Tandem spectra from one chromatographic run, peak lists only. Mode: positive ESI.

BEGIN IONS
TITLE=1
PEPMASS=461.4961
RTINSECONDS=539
445.276 3
444.280 27
443.271 100
442.270 9
426.285 8
425.294 27
407.285 3
383.283 4
299.195 4
285.163 5
283.104 3
267.155 2
207.102 6
189.116 2
END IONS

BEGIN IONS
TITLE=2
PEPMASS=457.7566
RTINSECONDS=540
441.242 100
440.272 16
439.221 52
438.253 8
423.249 30
421.259 18
409.245 7
405.255 5
317.125 7
301.143 7
297.136 7
283.137 7
243.095 7
207.095 15
END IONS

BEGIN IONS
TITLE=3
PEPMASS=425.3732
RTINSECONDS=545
408.270 33
407.287 100
395.247 13
389.317 10
337.177 17
301.200 12
283.136 14
270.148 20
269.163 83
267.183 15
251.195 15
225.168 12
211.112 41
199.196 10
END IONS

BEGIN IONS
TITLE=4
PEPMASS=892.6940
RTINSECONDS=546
874.697 9
874.312 100
873.288 11
872.369 5
857.380 6
857.001 4
856.426 38
838.342 12
820.356 4
774.284 17
756.303 18
738.353 6
730.285 72
328.177 8
END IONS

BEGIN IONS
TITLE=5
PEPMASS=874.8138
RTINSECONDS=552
857.334 19
856.318 88
843.388 17
842.406 29
839.397 11
838.399 26
757.317 12
756.294 28
738.296 16
628.179 25
581.166 13
577.208 10
550.238 22
549.219 100
END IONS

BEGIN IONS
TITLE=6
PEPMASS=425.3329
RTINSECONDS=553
408.315 29
407.254 100
406.245 51
396.286 13
389.262 21
378.248 12
337.120 19
323.183 15
283.154 21
281.174 12
269.164 67
265.104 17
225.096 13
211.122 36
END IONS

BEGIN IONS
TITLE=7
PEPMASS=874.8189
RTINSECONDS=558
857.371 21
856.378 100
855.365 12
843.448 12
842.424 30
838.324 21
774.329 11
757.261 14
756.275 38
730.262 16
628.173 13
581.188 11
550.217 12
549.245 68
END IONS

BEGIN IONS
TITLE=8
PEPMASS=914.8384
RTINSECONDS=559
912.423 16
894.333 20
885.361 17
884.404 23
853.361 16
852.351 24
842.353 17
841.343 25
786.270 21
784.309 15
569.232 30
556.232 32
555.211 100
512.332 20
END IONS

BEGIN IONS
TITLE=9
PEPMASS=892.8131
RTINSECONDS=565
875.312 10
875.050 12
874.513 11
874.280 100
873.767 22
872.973 5
857.375 7
856.361 26
838.370 12
774.215 11
756.244 14
731.282 11
730.312 69
328.179 7
END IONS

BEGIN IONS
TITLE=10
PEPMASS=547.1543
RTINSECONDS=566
531.017 6
530.045 31
529.083 100
503.021 2
489.132 3
488.058 13
487.088 38
472.017 2
END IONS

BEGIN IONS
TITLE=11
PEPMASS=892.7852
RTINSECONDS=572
875.044 6
874.605 13
874.292 100
873.623 21
873.043 6
872.616 5
856.382 35
843.381 5
838.301 10
774.269 13
756.304 25
738.212 8
730.302 77
328.200 5
END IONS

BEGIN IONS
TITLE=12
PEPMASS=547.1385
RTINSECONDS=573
531.053 6
530.078 33
529.080 100
528.196 3
489.010 2
488.086 16
487.101 51
472.074 2
430.099 3
429.169 12
393.203 3
343.199 4
290.141 3
END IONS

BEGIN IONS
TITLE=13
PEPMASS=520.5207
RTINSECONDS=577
504.288 6
503.268 34
502.288 100
184.049 26
END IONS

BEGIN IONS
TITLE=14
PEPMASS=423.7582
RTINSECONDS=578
407.244 100
405.257 36
389.230 18
379.261 60
377.253 22
337.182 26
335.177 13
323.189 13
311.186 27
301.138 13
283.211 39
281.162 17
255.088 16
237.128 14
END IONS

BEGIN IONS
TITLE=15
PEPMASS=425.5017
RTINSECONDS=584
409.249 8
408.251 26
407.241 72
337.145 18
285.181 12
267.194 21
245.055 9
230.124 9
229.171 100
227.148 8
209.104 9
171.155 18
169.113 17
161.120 8
END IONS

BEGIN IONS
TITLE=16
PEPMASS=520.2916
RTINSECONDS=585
504.662 3
504.252 3
503.365 3
503.196 11
502.584 3
502.255 38
501.241 5
368.119 3
367.101 3
338.123 12
337.081 100
336.088 73
236.009 7
184.038 10
END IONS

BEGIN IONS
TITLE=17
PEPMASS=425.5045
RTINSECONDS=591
408.228 14
407.255 41
406.271 17
390.274 28
389.266 100
319.198 21
285.177 14
267.139 24
245.138 11
244.137 17
243.182 10
229.173 16
211.089 16
209.119 13
END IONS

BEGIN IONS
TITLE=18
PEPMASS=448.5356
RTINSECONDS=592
431.265 8
430.295 45
429.280 12
414.275 4
413.325 10
412.282 13
403.241 3
402.168 2
401.303 30
400.298 100
382.294 8
350.175 3
349.106 3
310.192 3
END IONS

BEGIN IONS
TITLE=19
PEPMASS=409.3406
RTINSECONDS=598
392.299 49
391.241 100
390.171 23
373.303 20
339.180 54
325.161 34
321.177 14
285.162 55
283.123 42
271.150 30
265.075 19
251.192 14
227.169 22
225.175 15
END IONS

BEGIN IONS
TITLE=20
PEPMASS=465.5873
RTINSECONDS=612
448.319 59
447.254 100
446.281 35
431.991 16
420.272 15
417.178 14
407.240 17
384.241 17
367.166 15
366.211 20
364.288 24
325.117 28
262.022 14
249.133 16
END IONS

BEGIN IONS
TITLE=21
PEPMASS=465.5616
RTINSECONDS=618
449.292 82
448.239 100
447.271 69
446.197 34
435.197 19
434.172 14
422.071 28
421.289 16
419.272 15
405.270 16
392.327 37
335.048 15
302.093 18
184.074 17
END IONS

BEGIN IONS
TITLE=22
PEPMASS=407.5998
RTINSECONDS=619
390.187 27
389.288 100
388.176 22
379.292 18
347.175 21
337.188 35
323.135 38
319.138 24
283.150 48
282.225 19
265.126 30
229.115 17
189.196 17
171.142 17
END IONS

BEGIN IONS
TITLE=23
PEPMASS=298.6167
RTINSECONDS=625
281.096 21
280.083 100
279.200 15
270.314 4
269.085 5
266.139 13
263.108 9
245.272 8
185.055 3
181.123 3
180.074 53
152.990 4
132.116 3
124.929 3
END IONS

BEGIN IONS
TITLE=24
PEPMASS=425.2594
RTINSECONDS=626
408.244 21
407.250 100
406.267 24
405.221 66
395.276 12
389.235 34
379.316 17
377.266 15
337.232 13
335.234 17
283.147 25
281.160 23
277.176 14
251.162 13
END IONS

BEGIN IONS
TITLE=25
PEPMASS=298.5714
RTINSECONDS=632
284.180 2
281.182 6
280.076 40
279.191 100
261.195 12
243.187 4
210.129 2
180.026 15
178.968 2
170.125 3
165.143 3
163.149 3
153.018 3
END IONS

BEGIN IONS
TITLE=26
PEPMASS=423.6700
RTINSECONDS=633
407.217 17
405.256 20
284.149 15
283.129 89
266.135 13
265.139 100
255.146 30
245.139 19
244.144 41
237.121 12
225.084 51
201.102 13
197.130 21
173.110 17
END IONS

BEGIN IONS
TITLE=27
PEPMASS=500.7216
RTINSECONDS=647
485.274 84
484.777 2
484.380 6
483.374 30
482.369 100
481.287 5
359.169 8
236.097 8
220.003 3
END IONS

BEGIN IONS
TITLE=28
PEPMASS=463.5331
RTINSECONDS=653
447.318 11
446.245 14
445.232 31
444.358 12
436.282 8
435.198 28
433.190 9
417.217 9
415.083 8
385.303 64
377.155 8
338.119 18
337.131 100
323.087 18
END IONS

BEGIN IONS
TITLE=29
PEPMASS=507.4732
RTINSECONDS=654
493.115 15
491.271 35
490.212 87
489.282 27
472.161 73
421.182 31
408.129 94
382.149 32
381.150 100
349.170 13
320.250 13
280.158 27
259.130 17
243.132 28
END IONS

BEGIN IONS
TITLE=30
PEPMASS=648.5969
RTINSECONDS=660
631.267 13
630.292 16
619.291 34
618.278 100
601.304 10
560.208 10
519.206 9
508.235 7
354.135 26
335.249 6
319.204 11
318.163 7
317.201 15
292.054 8
END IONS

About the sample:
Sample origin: Fungi
Instrument: amaZon X
Study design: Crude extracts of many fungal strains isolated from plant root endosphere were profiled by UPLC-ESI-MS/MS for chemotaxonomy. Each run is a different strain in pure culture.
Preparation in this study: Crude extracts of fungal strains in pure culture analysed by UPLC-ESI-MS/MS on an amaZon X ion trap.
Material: crude extract of pure fungal culture
Method: UPLC-ESI-MS/MS, amaZon X
Setting: root endosphere isolate
Study: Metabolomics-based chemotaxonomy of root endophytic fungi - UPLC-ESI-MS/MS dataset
